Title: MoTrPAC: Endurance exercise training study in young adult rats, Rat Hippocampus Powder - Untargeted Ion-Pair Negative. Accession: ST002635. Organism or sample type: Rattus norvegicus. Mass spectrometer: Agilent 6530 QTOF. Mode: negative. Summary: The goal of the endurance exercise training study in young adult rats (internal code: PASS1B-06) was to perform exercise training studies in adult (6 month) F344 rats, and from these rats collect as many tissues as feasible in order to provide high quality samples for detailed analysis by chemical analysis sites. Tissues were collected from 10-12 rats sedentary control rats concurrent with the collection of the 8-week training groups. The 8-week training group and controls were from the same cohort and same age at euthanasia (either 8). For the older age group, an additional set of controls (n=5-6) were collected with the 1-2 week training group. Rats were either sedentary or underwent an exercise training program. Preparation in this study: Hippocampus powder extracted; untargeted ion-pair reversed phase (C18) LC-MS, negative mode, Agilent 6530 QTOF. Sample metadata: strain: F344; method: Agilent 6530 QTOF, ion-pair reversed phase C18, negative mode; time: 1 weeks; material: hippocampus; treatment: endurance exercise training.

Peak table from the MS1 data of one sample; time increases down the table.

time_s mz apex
372 485.101 1.4e3
372 710.861 1.4e3
372 792.871 1.3e3
372 590.902 1.1e3
372 498.940 1.0e3
373 736.987 3.1e3
373 596.917 3.0e3
373 850.929 2.3e3
373 814.851 2.3e3
373 378.982 1.8e3
373 970.889 1.6e3
373 808.836 1.5e3
373 912.830 1.3e3
373 716.875 1.2e3
373 830.818 1.1e3
373 1068.865 1.0e3
374 758.970 4.0e3
374 541.035 3.8e3
374 153.869 2.0e3
374 976.905 2.0e3
374 1138.957 1.2e3
374 1012.983 1.2e3
374 155.865 1.1e3
374 1090.848 1.0e3
374 928.795 1.0e3
374 934.811 1.0e3
375 1061.093 3.1e3
375 357.000 2.9e3
375 921.022 2.8e3
375 878.930 2.1e3
375 779.082 2.0e3
375 1083.073 1.8e3
375 1132.940 1.5e3
375 752.952 1.4e3
375 1034.967 1.3e3
375 1040.980 1.3e3
375 872.914 1.1e3
376 856.946 3.6e3
376 1018.999 2.5e3
376 523.101 1.1e3
377 1181.050 1.2e3
377 640.014 1.2e3
377 774.935 9.8e2
380 197.808 2.1e3
381 660.994 2.0e3
381 899.040 2.0e3
381 992.870 1.1e3
381 358.948 1.1e3
381 915.005 9.9e2
381 936.988 9.6e2
382 654.978 1.0e3
382 760.913 9.9e2
386 243.969 1.5e3
387 243.968 1.4e3
390 489.043 2.2e3
391 328.937 1.1e3
393 406.318 1.8e3
393 549.061 1.1e3
393 307.033 1.1e3
393 370.223 1.1e3
394 389.038 1.4e3
394 471.040 9.9e2
395 419.048 3.7e3
395 425.067 2.0e3
395 448.975 1.0e3
396 531.063 2.1e3
396 426.993 1.4e3
396 203.083 1.3e3
396 501.053 1.2e3
397 1040.037 1.2e3
397 459.002 1.2e3
398 201.039 1.7e3
398 346.297 1.3e3
398 371.036 1.1e3
399 116.929 1.4e3
399 483.046 1.0e3
400 776.937 1.5e3
400 550.995 1.5e3
400 541.036 1.1e3
401 461.046 1.9e3
401 1051.948 1.7e3
401 380.985 1.4e3
401 641.000 1.1e3
401 932.970 9.6e2
402 819.027 4.1e3
402 850.971 3.4e3
402 453.019 2.3e3
402 491.057 2.0e3
402 647.014 1.8e3
402 834.991 1.7e3
402 1007.005 1.6e3
402 938.979 1.5e3
402 744.985 1.4e3
402 713.047 1.2e3
402 723.007 1.2e3
402 841.006 1.2e3
402 1036.958 1.0e3
402 1028.984 9.9e2
403 991.041 4.1e3
403 1112.986 4.0e3
403 259.023 3.4e3
403 1001.001 2.9e3
403 822.972 2.6e3
403 401.026 2.5e3
403 985.024 2.0e3
403 1110.997 1.8e3
403 650.959 1.7e3
403 1104.985 1.2e3
403 1034.936 1.2e3
403 1196.991 1.2e3
403 398.940 1.2e3
403 595.019 1.1e3
403 1034.994 1.0e3
403 1128.956 1.0e3
404 724.996 4.5e3
404 472.063 4.3e3
404 746.978 3.7e3
404 1075.037 3.6e3
404 1194.996 3.1e3
404 440.991 3.0e3
404 1069.020 2.9e3
404 300.049 2.5e3
404 1185.036 2.4e3
404 1188.980 2.3e3
404 570.954 2.3e3
404 574.966 2.2e3
404 1013.021 2.0e3
404 917.001 1.9e3
404 1108.980 1.7e3
404 994.985 1.7e3
404 1136.929 1.6e3
404 268.983 1.4e3
404 1114.951 1.4e3
404 1132.967 1.3e3
404 570.282 1.2e3
404 914.980 1.2e3
404 1032.066 1.2e3
404 838.073 1.0e3
405 552.983 4.6e3
405 752.994 4.0e3
405 1038.949 2.8e3
405 940.977 2.6e3
405 1119.001 2.2e3
405 477.015 2.0e3
405 946.990 1.9e3
405 666.059 1.8e3
405 948.949 1.8e3
405 936.964 1.7e3
405 1130.956 1.6e3
405 742.968 1.6e3
405 1120.965 1.3e3
405 768.959 1.2e3
405 942.931 1.2e3
405 764.947 1.1e3
405 572.953 1.0e3
406 844.955 3.1e3
406 484.959 2.6e3
406 754.954 2.1e3
406 678.956 1.6e3
406 1037.934 1.5e3
406 350.977 1.4e3
406 1134.969 1.4e3
406 580.985 1.4e3
406 1142.947 1.2e3
406 488.971 1.1e3
406 1056.924 1.1e3
406 592.935 1.0e3
406 664.994 1.0e3
407 386.985 2.9e3
407 1044.966 2.2e3
407 1042.107 2.2e3
407 866.936 1.6e3
407 872.950 1.5e3
407 742.133 1.5e3
407 534.187 1.3e3
408 676.098 4.3e3
408 870.095 1.7e3
408 485.015 1.6e3
408 635.993 1.1e3
409 792.044 4.2e3
409 1038.093 3.8e3
409 688.052 3.2e3
409 964.057 3.2e3
409 860.062 2.5e3
409 1002.003 2.4e3
409 982.017 2.0e3
409 1054.061 2.0e3
409 1061.082 1.9e3
409 774.074 1.2e3
409 692.064 1.1e3
410 1173.161 4.5e3
410 1099.128 4.2e3
410 995.135 4.2e3
410 770.060 4.1e3
410 811.165 3.9e3
410 620.029 2.5e3
410 760.100 2.4e3
410 534.012 2.4e3
410 921.098 2.3e3
410 851.118 2.0e3
410 863.075 1.9e3
410 580.120 1.8e3
410 1037.087 1.7e3
410 679.104 1.6e3
410 842.095 1.6e3
410 486.049 1.6e3
410 614.015 1.4e3
410 1020.127 1.3e3
410 588.089 1.3e3
410 961.052 1.2e3
410 1033.988 9.8e2
411 755.100 3.5e3
411 749.086 3.3e3
411 1170.160 3.1e3
411 1181.773 2.2e3
411 1189.753 2.0e3
411 1084.165 1.9e3
411 667.082 1.8e3
411 1103.748 1.8e3
411 59.015 1.7e3
411 843.091 1.6e3
411 1178.765 1.5e3
411 330.057 1.5e3
411 508.102 1.3e3
411 1180.183 1.2e3
411 1183.763 1.1e3
412 1159.790 4.7e3
412 1170.782 4.4e3
412 1130.204 4.4e3
412 1114.237 3.6e3
412 986.188 3.0e3
412 476.077 2.8e3
412 254.080 2.7e3
412 1133.760 2.4e3
412 895.171 2.3e3
412 1092.255 2.0e3
412 1152.744 1.8e3
412 1096.124 1.7e3
412 739.040 1.7e3
412 691.062 1.6e3
412 1056.169 1.3e3
412 667.129 1.2e3
412 1180.266 1.0e3
413 998.145 4.7e3
413 498.103 4.6e3
413 191.020 4.5e3
413 1040.201 3.4e3
413 1037.199 3.2e3
413 841.093 3.1e3
413 1073.785 3.0e3
413 1122.768 2.3e3
413 143.047 2.3e3
413 325.991 2.2e3
413 1085.276 2.2e3
413 741.039 1.9e3
413 1066.218 1.9e3
413 410.062 1.2e3
413 1191.240 9.9e2
414 128.036 2.1e3
414 361.997 1.7e3
414 666.074 1.5e3
414 609.137 1.1e3
414 1018.228 1.0e3
415 747.134 4.7e3
415 612.064 4.3e3
415 129.020 1.6e3
415 1140.767 1.5e3
415 607.965 1.5e3
415 868.096 1.4e3
415 1110.140 1.0e3
416 110.986 4.7e3
416 730.112 2.8e3
416 1092.166 2.7e3
416 935.112 2.2e3
416 957.096 2.2e3
416 1070.181 2.2e3
416 936.196 1.8e3
416 803.054 1.8e3
416 621.147 1.8e3
416 979.085 1.6e3
416 1054.215 1.6e3
416 1038.200 1.2e3
416 740.032 1.2e3
416 787.086 1.2e3
416 611.144 1.2e3
416 650.018 1.2e3
416 1134.114 1.0e3
417 746.040 3.2e3
417 680.000 2.8e3
417 875.090 2.6e3
417 634.046 2.3e3
417 1098.178 2.2e3
417 628.031 1.9e3
417 1114.144 1.8e3
417 585.981 1.7e3
417 1188.190 1.7e3
417 963.112 1.7e3
417 324.087 1.5e3
417 659.120 1.2e3
417 1091.074 1.0e3
417 806.056 1.0e3
418 629.115 2.3e3
418 416.976 2.1e3
418 372.921 1.9e3
418 753.182 1.9e3
418 1009.066 1.8e3
418 791.098 1.7e3
418 1059.177 1.5e3
418 664.033 1.5e3
418 338.065 1.4e3
418 665.986 1.4e3
418 1069.086 1.3e3
418 995.049 1.2e3
419 897.074 4.3e3
419 446.098 4.3e3
419 867.093 3.9e3
419 538.025 3.3e3
419 785.083 2.8e3
419 448.112 2.5e3
419 178.885 1.8e3
419 1075.108 1.7e3
419 719.956 1.6e3
419 873.998 1.5e3
419 228.099 1.5e3
419 937.031 1.5e3
419 861.072 1.4e3
419 596.008 1.4e3
419 880.015 1.3e3
419 1132.116 1.3e3
419 730.878 1.2e3
419 805.051 1.0e3
420 903.093 3.6e3
420 1015.086 3.2e3
420 484.909 3.0e3
420 813.976 2.9e3
420 701.985 2.6e3
420 672.004 2.6e3
420 947.949 2.2e3
420 1001.068 2.2e3
420 1031.050 2.0e3
420 596.903 1.8e3
420 618.886 1.6e3
420 865.159 1.5e3
420 1143.040 1.5e3
420 1149.061 1.5e3
420 473.989 1.4e3
420 524.865 1.3e3
420 1129.026 1.3e3
420 288.120 1.2e3
420 475.984 1.2e3
420 1081.926 1.2e3
420 864.081 1.1e3
420 1165.025 9.8e2
420 895.981 9.7e2
420 777.976 9.7e2
421 558.078 4.1e3
421 244.960 3.9e3
421 456.018 3.8e3
421 589.992 3.1e3
421 819.995 2.8e3
421 708.002 2.8e3
421 805.976 2.3e3
421 560.009 2.0e3
421 933.935 2.0e3
421 1037.069 1.9e3
421 835.958 1.7e3
421 919.057 1.5e3
421 931.995 1.5e3
421 887.145 1.3e3
421 1113.067 1.2e3
421 939.026 1.2e3
421 687.971 1.1e3
421 723.967 1.1e3
421 889.077 1.1e3
421 969.935 1.0e3
421 864.854 1.0e3
421 1087.947 1.0e3
422 210.911 3.0e3
422 378.935 2.7e3
422 96.970 2.5e3
422 490.928 2.5e3
422 222.979 2.3e3
422 624.907 1.7e3
422 693.983 1.6e3
422 841.976 1.5e3
422 732.024 1.4e3
422 692.056 1.4e3
422 924.005 1.3e3
422 799.960 1.2e3
422 917.976 1.2e3
422 939.955 1.1e3
422 783.992 1.1e3
422 938.028 1.1e3
422 553.994 1.1e3
423 356.953 2.6e3
423 506.895 1.6e3
423 804.046 1.4e3
423 602.931 1.4e3
423 608.956 1.3e3
423 401.024 9.7e2
